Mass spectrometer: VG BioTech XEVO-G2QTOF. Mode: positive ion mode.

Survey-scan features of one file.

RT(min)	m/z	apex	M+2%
4.41	211.172	1.4e2	-
4.42	435.159	6.0e2	-
4.42	483.237	3.2e2	-
4.42	469.146	2.6e2	-
4.42	535.233	2.4e2	-
4.42	267.174	2.0e2	-
4.42	735.314	1.7e2	-
4.42	475.203	1.4e2	-
4.42	184.984	1.6e2	-
4.43	213.183	3.0e2	-
4.43	143.040	1.9e2	-
4.43	188.957	1.3e2	-
4.46	549.215	5.8e2	-
4.46	210.157	3.8e2	-
4.46	1008.345	2.0e2	-
4.46	372.211	2.0e2	-
4.46	381.136	1.9e2	-
4.46	225.150	1.7e2	-
4.46	177.057	6.1e2	-
4.46	606.270	4.8e2	-
4.46	1169.374	3.6e2	-
4.46	128.950	2.2e2	-
4.46	195.067	1.7e2	-
4.46	339.100	1.6e2	-
4.46	171.994	1.5e2	-
4.46	399.251	1.4e2	-
4.47	1170.410	2.8e2	-
4.47	426.153	2.5e2	-
4.47	1007.332	2.0e2	-
4.47	441.294	1.8e2	-
4.47	427.167	1.4e2	-
4.48	192.147	4.6e2	-
4.48	851.305	4.2e2	-
4.48	130.967	3.9e2	-
4.48	426.145	1.5e2	-
4.49	149.044	3.1e2	-
4.49	583.207	2.4e2	-
4.49	852.295	1.8e2	-
4.49	163.040	1.7e2	-
4.50	469.249	1.7e2	-
